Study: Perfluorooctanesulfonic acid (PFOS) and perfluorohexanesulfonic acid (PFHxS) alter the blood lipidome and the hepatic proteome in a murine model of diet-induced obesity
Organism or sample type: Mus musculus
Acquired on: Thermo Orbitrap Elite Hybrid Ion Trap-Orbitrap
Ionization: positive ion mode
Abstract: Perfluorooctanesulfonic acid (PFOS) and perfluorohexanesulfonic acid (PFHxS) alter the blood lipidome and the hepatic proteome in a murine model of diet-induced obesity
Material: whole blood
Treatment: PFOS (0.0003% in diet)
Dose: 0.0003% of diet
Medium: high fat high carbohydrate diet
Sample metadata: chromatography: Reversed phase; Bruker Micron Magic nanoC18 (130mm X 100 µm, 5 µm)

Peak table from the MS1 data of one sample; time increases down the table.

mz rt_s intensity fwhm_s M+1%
763.179 3022 1.1e4 56 -
760.200 3022 1.1e4 52 -
413.266 3022 9.8e3 20 -
786.129 3022 9.7e3 48 -
838.017 3022 7.6e3 48 -
702.213 3022 7.4e3 50 -
469.365 3022 7.0e3 49 -
684.201 3026 2.5e4 60 61
1294.361 3026 2.0e4 56 118
617.155 3026 1.7e4 36 -
1056.270 3026 1.7e4 60 92
785.586 3026 1.6e4 80 -
633.149 3026 1.6e4 56 -
570.426 3026 1.5e4 73 -
771.478 3026 1.3e4 56 77
713.109 3026 1.3e4 77 -
598.415 3026 1.2e4 83 -
1054.294 3026 1.1e4 64 -
443.105 3026 1.1e4 114 -
705.971 3026 1.0e4 64 -
751.194 3026 1.0e4 68 -
603.174 3026 9.0e3 40 -
836.198 3026 8.6e3 49 -
790.245 3030 1.7e4 56 67
754.615 3030 1.0e4 84 -
809.586 3030 7.3e3 76 -
493.350 3034 9.2e3 37 -
834.598 3034 8.3e3 76 -
784.583 3042 2.8e4 99 -
753.612 3042 2.4e4 99 -
810.598 3042 1.8e4 88 62
485.360 3042 1.6e4 37 -
812.615 3042 1.2e4 84 56
523.375 3042 1.1e4 49 -
455.313 3042 9.2e3 41 -
790.533 3042 8.7e3 33 -
788.520 3042 7.8e3 46 -
766.537 3042 7.7e3 64 -
760.987 3042 6.4e3 17 -
828.550 3042 6.4e3 51 -
